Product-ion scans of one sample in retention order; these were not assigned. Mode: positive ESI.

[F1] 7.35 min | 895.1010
picco 203.7879: 7.6
picco 238.0581: 7.7
picco 353.1365: 5.2
picco 389.1091: 6.8
picco 395.0715: 14.0
picco 396.0826: 5.9
picco 397.0682: 12.5
picco 399.0641: 6.0
picco 431.0458: 20.5
picco 432.0519: 10.9
picco 433.0460: 27.8
picco 434.0586: 6.0
picco 435.0384: 11.5
picco 447.0668: 60.4
picco 448.0695: 11.7
picco 449.0634: 48.2
picco 450.0671: 11.3
picco 451.0647: 12.9
picco 483.0376: 52.6
picco 484.0433: 31.8
picco 485.0425: 100.0
picco 486.0423: 15.1
picco 487.0401: 35.8
picco 488.0460: 7.9
picco 874.0288: 7.6

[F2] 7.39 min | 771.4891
picco 239.1396: 4.7
picco 307.1196: 4.7
picco 359.2356: 3.8
picco 361.2343: 100.0
picco 362.2393: 22.8
picco 363.2168: 6.6
picco 363.2494: 8.7
picco 365.1920: 6.4
picco 365.2448: 3.2
picco 366.1994: 4.0
picco 397.0834: 4.0
picco 431.0446: 6.2
picco 434.0548: 3.2
picco 453.1906: 4.4
picco 490.9998: 5.7
picco 706.4383: 4.8
picco 767.4746: 4.7
picco 767.5510: 3.2
picco 771.4832: 20.5

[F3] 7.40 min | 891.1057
picco 206.9982: 5.8
picco 219.0954: 9.1
picco 241.0767: 14.4
picco 263.1220: 7.4
picco 285.0973: 15.7
picco 286.1078: 5.6
picco 353.1324: 7.5
picco 391.1036: 10.4
picco 392.1098: 5.6
picco 395.0714: 36.7
picco 396.0791: 5.2
picco 397.0707: 10.8
picco 431.0022: 8.8
picco 431.0533: 28.8
picco 433.0469: 16.5
picco 434.0428: 5.3
picco 435.0359: 7.7
picco 444.1691: 7.5
picco 447.0649: 93.5
picco 448.0673: 29.5
picco 449.0637: 52.1
picco 450.0681: 24.3
picco 451.0631: 14.2
picco 454.7986: 7.7
picco 478.2798: 10.0
picco 480.2283: 5.2
picco 483.0435: 100.0
picco 484.0437: 17.9
picco 485.0406: 85.4
picco 486.0417: 14.4
picco 487.0361: 21.7
picco 488.0399: 7.5
picco 609.2576: 5.2
picco 889.0443: 8.8
picco 889.5656: 5.2

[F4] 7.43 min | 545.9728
picco 112.0213: 53.9
picco 114.0171: 12.7
picco 116.0265: 13.7
picco 122.9748: 19.6
picco 124.9732: 9.7
picco 140.0545: 6.1
picco 143.0634: 100.0
picco 144.0659: 10.8
picco 152.0030: 23.8
picco 153.9973: 8.7
picco 170.9573: 13.1
picco 174.9467: 6.4
picco 183.0605: 6.5
picco 187.9795: 98.6
picco 188.9779: 8.0
picco 189.9749: 83.5
picco 190.9796: 6.9
picco 191.9735: 20.7
picco 192.9781: 6.2
picco 247.2046: 6.2
picco 252.1017: 8.1
picco 317.9554: 8.7
picco 364.7399: 8.7
picco 401.9116: 9.0
picco 403.9134: 12.4
picco 432.9491: 7.3
picco 436.9586: 12.3
picco 447.0478: 6.4
picco 480.9862: 7.9
picco 498.9918: 5.5
picco 526.9862: 5.5
picco 530.3904: 12.8
picco 543.9746: 38.7
picco 545.9681: 57.9

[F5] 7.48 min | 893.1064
picco 202.0594: 5.1
picco 219.0905: 6.2
picco 241.0744: 5.2
picco 263.1185: 5.5
picco 264.1227: 3.7
picco 285.1035: 5.0
picco 286.1018: 3.7
picco 341.0382: 4.7
picco 353.1284: 4.7
picco 389.1091: 4.3
picco 395.0728: 11.7
picco 396.0722: 5.1
picco 397.0679: 9.6
picco 400.8510: 4.9
picco 409.0634: 3.8
picco 411.3391: 5.2
picco 426.0948: 5.9
picco 430.2347: 6.0
picco 431.0495: 15.6
picco 432.0459: 5.2
picco 433.0431: 19.1
picco 434.0479: 8.1
picco 435.0412: 11.7
picco 437.0477: 4.3
picco 447.0658: 68.5
picco 448.0701: 21.9
picco 449.0631: 69.1
picco 450.0661: 22.2
picco 451.0592: 12.5
picco 452.0561: 3.7
picco 483.0447: 100.0
picco 484.0440: 18.6
picco 485.0415: 87.7
picco 486.0420: 22.8
picco 487.0338: 24.6
picco 488.0360: 8.9

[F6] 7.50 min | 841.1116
picco 263.1213: 6.8
picco 285.1034: 20.8
picco 286.1073: 2.8
picco 395.0728: 40.0
picco 396.0758: 7.5
picco 397.0706: 23.7
picco 398.0721: 4.4
picco 399.0652: 2.8
picco 431.0501: 100.0
picco 432.0528: 19.6
picco 433.0475: 93.3
picco 434.0493: 14.0
picco 435.0441: 22.8
picco 436.0466: 4.5

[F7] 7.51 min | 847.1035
picco 263.1201: 5.1
picco 285.1031: 16.0
picco 286.1069: 4.0
picco 395.0715: 12.3
picco 396.0746: 7.7
picco 397.0694: 29.4
picco 398.0711: 10.8
picco 399.0660: 13.3
picco 400.0716: 2.3
picco 431.0496: 22.4
picco 432.0500: 9.2
picco 433.0466: 100.0
picco 434.0493: 34.6
picco 435.0444: 73.6
picco 436.0458: 19.9
picco 437.0408: 17.1

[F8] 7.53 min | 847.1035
picco 263.1210: 6.2
picco 285.1035: 21.3
picco 286.1048: 4.8
picco 395.0724: 16.6
picco 396.0756: 6.2
picco 397.0696: 39.6
picco 398.0726: 8.4
picco 399.0660: 15.0
picco 400.0675: 3.7
picco 431.0502: 24.1
picco 432.0522: 12.7
picco 433.0468: 100.0
picco 434.0481: 32.1
picco 435.0437: 96.7
picco 436.0460: 18.8
picco 437.0413: 19.0
picco 438.0429: 3.1

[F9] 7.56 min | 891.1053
picco 159.0604: 7.7
picco 219.0922: 10.2
picco 253.0000: 4.6
picco 254.9957: 10.9
picco 263.1267: 7.4
picco 264.1192: 6.3
picco 285.0986: 14.7
picco 343.0393: 6.6
picco 390.1130: 5.3
picco 391.0987: 6.4
picco 395.0660: 8.6
picco 397.0689: 8.7
picco 409.0574: 7.6
picco 411.0630: 4.9
picco 425.0967: 4.6
picco 431.0507: 21.6
picco 432.0567: 5.2
picco 433.0422: 20.0
picco 437.0426: 5.2
picco 447.0672: 78.6
picco 448.0722: 13.6
picco 449.0645: 30.3
picco 450.0674: 12.0
picco 451.0625: 6.7
picco 478.2840: 8.3
picco 480.2785: 4.4
picco 483.0428: 100.0
picco 484.0460: 30.8
picco 485.0385: 74.0
picco 485.3305: 6.1
picco 486.0437: 22.2
picco 487.0377: 19.1
picco 488.0424: 8.3
picco 489.0359: 4.7

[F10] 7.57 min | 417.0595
picco 115.0296: 3.9
picco 115.0547: 4.6
picco 117.0700: 12.9
picco 118.0736: 7.6
picco 124.9727: 14.8
picco 126.9699: 18.5
picco 127.0126: 7.9
picco 128.0134: 5.0
picco 140.0532: 26.9
picco 142.0483: 12.2
picco 143.0508: 4.8
picco 145.0644: 7.5
picco 146.0688: 9.9
picco 150.9869: 6.1
picco 152.9842: 7.8
picco 153.0467: 8.5
picco 154.0503: 9.8
picco 155.0435: 32.5
picco 156.0469: 15.5
picco 157.0477: 5.1
picco 164.9847: 4.1
picco 165.0285: 4.5
picco 181.0419: 4.4
picco 183.0387: 19.4
picco 184.0421: 7.0
picco 191.0208: 15.3
picco 192.0239: 7.6
picco 193.0176: 18.9
picco 194.0190: 9.2
picco 255.9950: 8.6
picco 256.9888: 70.9
picco 257.9924: 47.1
picco 258.9865: 100.0
picco 259.9890: 17.6
picco 414.0629: 56.2
picco 415.0583: 93.6

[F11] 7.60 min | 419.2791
picco 145.0628: 9.6
picco 154.0688: 4.2
picco 178.0690: 5.9
picco 183.0321: 7.0
picco 252.9924: 7.6
picco 258.9819: 6.5
picco 260.0014: 6.7
picco 267.1029: 6.3
picco 308.1401: 5.6
picco 355.2554: 4.2
picco 387.0881: 4.9
picco 402.2353: 4.8
picco 417.0567: 11.0
picco 417.2375: 11.0
picco 419.2765: 100.0

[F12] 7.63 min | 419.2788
picco 95.0667: 6.9
picco 159.1029: 8.0
picco 160.9924: 6.8
picco 183.0888: 6.2
picco 189.0291: 5.4
picco 252.9986: 15.1
picco 333.1643: 4.5
picco 356.9649: 6.3
picco 364.2347: 5.9
picco 387.1062: 5.9
picco 402.2477: 4.3
picco 403.2394: 6.5
picco 417.3225: 4.2
picco 419.2757: 100.0

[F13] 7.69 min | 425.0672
picco 98.0047: 7.3
picco 105.0699: 2.2
picco 112.0207: 2.9
picco 115.0546: 2.2
picco 117.0693: 2.3
picco 124.0215: 5.2
picco 125.0280: 3.4
picco 140.0528: 100.0
picco 141.0545: 9.8
picco 142.0495: 2.7
picco 153.0483: 4.7
picco 154.0648: 5.0
picco 155.0491: 2.8
picco 157.0794: 16.4
picco 157.1080: 2.4
picco 181.0443: 2.1
picco 183.0600: 11.4
picco 189.0228: 3.1
picco 252.9947: 5.8
picco 254.9897: 3.7
picco 286.0117: 2.2
picco 389.0895: 3.3
picco 391.0843: 2.8
picco 423.0808: 4.4
picco 425.0629: 15.9

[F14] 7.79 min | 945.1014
picco 188.0530: 3.1
picco 389.1104: 5.4
picco 390.1113: 2.4
picco 392.1109: 2.2
picco 411.0900: 2.6
picco 425.0819: 5.4
picco 427.0827: 3.5
picco 447.0673: 100.0
picco 448.0681: 16.5
picco 449.0645: 64.4
picco 450.0674: 9.8
picco 451.0593: 12.2
picco 483.0433: 91.9
picco 484.0484: 19.8
picco 485.0406: 87.8
picco 486.0437: 27.4
picco 487.0389: 23.3
picco 488.0378: 6.5
picco 489.0343: 2.8

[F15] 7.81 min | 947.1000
picco 188.0499: 2.7
picco 206.9975: 2.3
picco 208.9979: 2.1
picco 389.1047: 2.7
picco 391.1068: 3.1
picco 427.0779: 2.5
picco 447.0661: 84.7
picco 448.0707: 23.5
picco 449.0646: 67.4
picco 450.0660: 16.2
picco 451.0619: 12.6
picco 452.0660: 3.4
picco 483.0440: 86.9
picco 484.0465: 22.8
picco 485.0412: 100.0
picco 486.0435: 17.0
picco 487.0378: 35.7
picco 488.0385: 9.4
picco 489.0364: 5.6
picco 943.9938: 2.6

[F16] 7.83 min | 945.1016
picco 202.0620: 4.0
picco 208.9871: 2.9
picco 233.1770: 2.3
picco 389.1063: 5.5
picco 390.1151: 2.9
picco 417.2247: 2.4
picco 426.0848: 2.5
picco 427.0796: 3.5
picco 429.0826: 2.3
picco 444.1356: 2.3
picco 447.0668: 98.6
picco 448.0670: 24.0
picco 449.0627: 47.4
picco 450.0679: 11.9
picco 450.1225: 2.2
picco 451.0579: 7.5
picco 452.0634: 2.8
picco 483.0423: 100.0
picco 484.0496: 19.2
picco 485.0411: 90.6
picco 486.0422: 23.9
picco 487.0369: 26.7
picco 488.0374: 3.7
picco 489.0354: 3.0

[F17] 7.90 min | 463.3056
picco 108.0578: 4.0
picco 127.0366: 2.7
picco 134.0955: 9.6
picco 135.0935: 3.6
picco 138.0265: 3.5
picco 144.0272: 2.9
picco 144.1015: 2.9
picco 171.0239: 2.2
picco 179.0025: 2.0
picco 180.9999: 3.9
picco 182.9939: 2.7
picco 186.0861: 4.0
picco 188.0541: 6.8
picco 190.0470: 2.5
picco 206.9967: 5.1
picco 208.9942: 3.4
picco 215.0860: 2.7
picco 219.0934: 9.6
picco 220.0970: 3.1
picco 221.0993: 2.5
picco 227.1045: 2.7
picco 242.9722: 7.4
picco 244.9697: 6.9
picco 245.9676: 2.4
picco 246.9778: 2.2
picco 248.1103: 2.9
picco 269.1448: 4.7
picco 315.1943: 2.5
picco 319.1798: 3.0
picco 377.1841: 2.6
picco 460.2670: 3.1
picco 460.3974: 18.9
picco 461.0651: 3.4
picco 461.4034: 10.8
picco 461.7753: 2.3
picco 463.3022: 100.0

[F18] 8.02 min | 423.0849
picco 112.0262: 5.6
picco 115.0289: 5.8
picco 115.0534: 5.8
picco 117.0691: 13.0
picco 122.9769: 25.1
picco 124.9715: 21.0
picco 125.0145: 9.6
picco 127.0705: 6.7
picco 140.0522: 16.3
picco 145.0629: 8.7
picco 146.0746: 9.6
picco 153.0463: 30.6
picco 153.0705: 19.3
picco 154.0675: 36.8
picco 155.0471: 17.2
picco 155.0685: 6.1
picco 160.9572: 6.9
picco 163.0321: 6.3
picco 167.0544: 9.2
picco 181.0393: 32.4
picco 182.0479: 7.9
picco 183.0353: 9.9
picco 189.0206: 38.4
picco 191.0193: 22.0
picco 195.0544: 7.3
picco 209.0722: 7.1
picco 252.9941: 100.0
picco 253.9976: 17.0
picco 254.9937: 74.0
picco 255.9909: 11.0
picco 256.9895: 10.9
picco 272.0830: 8.4
picco 295.1653: 6.8
picco 301.1233: 6.8
picco 372.2572: 7.5
picco 423.0828: 97.5

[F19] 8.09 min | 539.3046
picco 140.0658: 2.8
picco 166.0866: 4.6
picco 195.0793: 4.0
picco 203.1581: 3.4
picco 241.1739: 3.9
picco 269.2020: 3.1
picco 338.2476: 6.3
picco 406.2144: 3.5
picco 407.2173: 3.5
picco 408.2231: 5.0
picco 419.2208: 3.2
picco 420.2272: 2.7
picco 421.2409: 25.9
picco 422.2352: 2.7
picco 434.2468: 6.1
picco 435.2519: 22.3
picco 436.2587: 5.5
picco 437.2611: 3.3
picco 448.2340: 2.9
picco 449.2671: 6.8
picco 451.2513: 5.6
picco 463.2868: 4.8
picco 464.2832: 5.2
picco 476.2503: 4.4
picco 478.2242: 2.8
picco 479.2443: 3.1
picco 491.2624: 2.7
picco 494.2617: 3.8
picco 495.2646: 4.2
picco 498.4831: 2.9
picco 507.2735: 32.9
picco 508.2819: 13.8
picco 509.2877: 5.3
picco 511.2777: 2.9
picco 537.2722: 2.9
picco 539.2999: 100.0

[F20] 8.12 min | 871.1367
picco 133.1177: 8.0
picco 204.1547: 8.0
picco 277.1375: 8.7
picco 296.1382: 6.0
picco 299.1168: 48.3
picco 300.1192: 5.6
picco 301.1336: 11.7
picco 409.0867: 44.1
picco 410.0959: 9.8
picco 411.0890: 35.8
picco 412.0818: 11.9
picco 413.0953: 20.4
picco 445.0628: 55.5
picco 446.0618: 20.2
picco 446.9637: 5.8
picco 447.0587: 100.0
picco 448.0632: 31.5
picco 448.2701: 8.3
picco 449.0617: 35.5
picco 450.0593: 11.7
picco 451.0522: 6.0
picco 855.3555: 5.8

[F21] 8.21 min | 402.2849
picco 98.0187: 3.3
picco 100.0341: 2.7
picco 107.0741: 3.4
picco 117.0703: 4.1
picco 119.0866: 4.6
picco 120.0827: 4.0
picco 121.0957: 3.2
picco 131.0820: 2.3
picco 134.0924: 2.7
picco 135.0290: 2.8
picco 135.1114: 3.9
picco 138.0348: 2.6
picco 139.0603: 3.8
picco 141.0738: 2.3
picco 147.1167: 4.7
picco 148.1126: 3.6
picco 152.0539: 5.6
picco 154.0538: 2.7
picco 166.0665: 2.5
picco 168.0764: 2.8
picco 180.0854: 3.1
picco 181.0470: 2.3
picco 195.1099: 2.8
picco 213.1634: 2.4
picco 221.1877: 2.8
picco 228.1953: 2.8
picco 232.1319: 3.7
picco 267.1747: 3.4
picco 333.1732: 2.8
picco 355.6550: 3.4
picco 370.2546: 5.9
picco 371.2570: 2.8
picco 399.2971: 3.9
picco 400.2341: 2.3
picco 400.3097: 2.4
picco 402.2828: 100.0

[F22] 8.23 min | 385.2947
picco 181.0495: 9.9
picco 287.1163: 6.3
picco 338.1929: 5.5
picco 339.3694: 7.4
picco 356.2066: 14.7
picco 365.2153: 3.9
picco 367.3770: 5.8
picco 383.2220: 5.5
picco 383.2642: 4.1
picco 385.2930: 100.0

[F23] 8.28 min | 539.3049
picco 140.0517: 2.6
picco 213.1431: 2.1
picco 250.9381: 1.9
picco 297.2383: 3.0
picco 342.1559: 1.9
picco 400.2661: 2.2
picco 406.2123: 2.2
picco 419.2214: 2.1
picco 420.2273: 3.5
picco 421.2393: 13.8
picco 422.2368: 3.8
picco 423.2448: 2.2
picco 424.9956: 2.0
picco 433.2438: 2.9
picco 434.2439: 14.5
picco 435.2548: 22.6
picco 436.2552: 8.6
picco 437.2571: 2.4
picco 447.2554: 2.2
picco 449.2615: 2.5
picco 451.2488: 4.7
picco 452.2572: 2.5
picco 463.2851: 4.6
picco 464.2839: 2.0
picco 465.2898: 1.9
picco 476.3005: 2.0
picco 479.2455: 2.5
picco 480.2329: 1.9
picco 489.0720: 1.9
picco 493.2544: 2.7
picco 507.2765: 19.7
picco 508.2767: 6.1
picco 509.2841: 2.3
picco 511.2604: 2.1
picco 524.2768: 2.2
picco 539.3007: 100.0

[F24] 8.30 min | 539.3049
picco 140.0536: 1.7
picco 275.2876: 1.5
picco 326.6566: 1.5
picco 405.2093: 2.3
picco 406.2198: 2.7
picco 407.2210: 4.5
picco 419.2231: 3.1
picco 420.2284: 1.7
picco 421.2367: 9.5
picco 421.2850: 3.1
picco 422.2429: 6.2
picco 423.2554: 2.1
picco 428.1913: 1.4
picco 433.2292: 2.7
picco 434.2484: 10.8
picco 435.2537: 19.6
picco 435.3100: 1.7
picco 436.2577: 11.5
picco 447.2542: 1.9
picco 448.2569: 1.5
picco 451.2536: 4.6
picco 452.2535: 2.0
picco 461.2784: 1.5
picco 463.2827: 3.0
picco 464.2933: 3.1
picco 479.2424: 3.0
picco 492.2395: 1.8
picco 494.2628: 4.0
picco 495.2766: 1.7
picco 507.2746: 25.8
picco 507.9698: 1.5
picco 508.2768: 13.1
picco 509.2776: 4.6
picco 510.2631: 1.7
picco 511.2697: 1.7
picco 539.3019: 100.0

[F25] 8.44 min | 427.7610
picco 99.0267: 7.7
picco 100.1120: 44.5
picco 121.0645: 13.0
picco 127.0215: 12.6
picco 130.0845: 40.4
picco 137.1312: 16.0
picco 140.0491: 11.1
picco 150.0897: 11.2
picco 153.0620: 8.3
picco 154.0656: 9.5
picco 182.0615: 50.9
picco 188.0685: 8.0
picco 208.0814: 6.9
picco 246.1129: 10.8
picco 257.1855: 14.0
picco 258.1898: 16.0
picco 283.8534: 8.7
picco 284.2161: 18.2
picco 331.1456: 40.3
picco 332.1501: 10.5
picco 336.1566: 9.5
picco 336.1941: 8.1
picco 364.2071: 6.7
picco 364.7021: 8.6
picco 369.2715: 12.9
picco 370.2733: 12.9
picco 371.7325: 12.8
picco 372.2442: 7.4
picco 385.7352: 10.7
picco 389.1634: 8.4
picco 405.8239: 9.1
picco 411.3169: 35.5
picco 412.3254: 14.2
picco 413.1490: 6.9
picco 425.2190: 6.9
picco 427.7576: 100.0

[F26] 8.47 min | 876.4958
picco 63.9564: 1.6
picco 159.0805: 1.5
picco 182.1177: 1.2
picco 203.1615: 1.6
picco 213.1572: 1.2
picco 330.0840: 1.5
picco 359.1411: 1.9
picco 366.7066: 1.6
picco 374.2708: 1.5
picco 381.1313: 2.0
picco 402.2981: 1.5
picco 412.1625: 3.1
picco 422.1768: 1.0
picco 445.1912: 1.1
picco 465.0782: 1.6
picco 466.1811: 1.0
picco 484.1994: 2.6
picco 485.1863: 1.0
picco 537.2437: 2.9
picco 538.2626: 1.7
picco 571.2933: 1.5
picco 588.8125: 1.6
picco 593.2736: 13.7
picco 594.2728: 4.8
picco 595.2885: 2.6
picco 611.2863: 1.7
picco 722.3533: 10.2
picco 723.3601: 5.0
picco 724.3448: 1.6
picco 724.5731: 1.1
picco 747.4250: 1.0
picco 777.6158: 1.5
picco 874.4942: 2.9
picco 876.4905: 100.0

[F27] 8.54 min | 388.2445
picco 105.0688: 11.0
picco 129.0916: 7.7
picco 152.0587: 6.6
picco 153.0561: 6.8
picco 163.0480: 7.7
picco 164.0434: 7.9
picco 177.1079: 7.5
picco 178.0667: 9.8
picco 193.1886: 6.6
picco 196.0193: 7.7
picco 216.1049: 5.9
picco 265.1986: 8.2
picco 267.1605: 10.6
picco 285.1759: 5.1
picco 290.2430: 5.0
picco 303.1801: 5.0
picco 321.1905: 5.2
picco 321.2462: 5.2
picco 356.1989: 12.8
picco 358.2137: 8.1
picco 372.2429: 10.9
picco 386.2147: 10.0
picco 388.2462: 100.0

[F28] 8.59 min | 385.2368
picco 143.0926: 95.7
picco 148.1142: 100.0
picco 169.1300: 63.0
picco 176.1079: 45.7
picco 178.0674: 43.5
picco 179.0699: 76.1
picco 194.1213: 82.6
picco 199.0994: 57.6
picco 212.1254: 88.0
picco 220.0740: 77.2
picco 267.1615: 100.0
picco 275.2051: 63.0
picco 276.1462: 63.0
picco 285.1661: 52.2
picco 298.1857: 60.9
picco 299.1610: 42.4
picco 303.1826: 60.9
picco 338.2004: 94.6
picco 354.1828: 54.3
picco 356.1931: 42.4
picco 356.2174: 98.9
picco 366.2534: 77.2
picco 371.2640: 62.0
picco 383.2047: 71.7
picco 383.2357: 47.8

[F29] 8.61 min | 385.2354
picco 107.0473: 29.5
picco 107.0853: 22.3
picco 125.0297: 25.9
picco 176.1073: 18.2
picco 178.0685: 34.1
picco 178.0919: 23.2
picco 179.0853: 27.3
picco 194.1201: 100.0
picco 195.1196: 20.0
picco 212.1307: 34.5
picco 254.1397: 19.5
picco 268.3085: 22.3
picco 285.1724: 32.3
picco 303.1875: 19.1
picco 324.2529: 21.4
picco 326.1976: 20.5
picco 334.7250: 25.9
picco 338.1979: 34.1
picco 344.2057: 18.2
picco 354.1983: 23.6
picco 356.2118: 20.9
picco 367.2359: 34.5
picco 370.2381: 17.7
picco 383.1704: 18.2

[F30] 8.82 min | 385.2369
picco 91.0554: 29.2
picco 134.0965: 41.6
picco 148.1131: 66.8
picco 149.0958: 71.8
picco 152.0598: 20.8
picco 172.0812: 28.2
picco 176.1060: 52.0
picco 178.0709: 51.5
picco 179.0709: 27.7
picco 181.0835: 19.3
picco 194.1189: 39.1
picco 195.1219: 54.0
picco 212.1277: 100.0
picco 218.1289: 24.8
picco 219.0979: 60.9
picco 226.7536: 28.7
picco 244.0924: 37.6
picco 254.1330: 21.8
picco 259.1345: 25.2
picco 276.1312: 22.8
picco 299.1673: 39.6
picco 309.1415: 28.7
picco 324.2433: 25.7
picco 336.1888: 21.8
picco 338.1875: 19.3
picco 341.1798: 72.3
picco 341.2334: 28.2
picco 356.2044: 44.6
picco 383.2027: 43.6
picco 385.2336: 50.5

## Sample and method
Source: Cyanobacteria
Acquired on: maXis
Preparation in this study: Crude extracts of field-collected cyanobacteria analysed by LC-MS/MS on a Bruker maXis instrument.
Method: maXis LC-MS/MS
Material: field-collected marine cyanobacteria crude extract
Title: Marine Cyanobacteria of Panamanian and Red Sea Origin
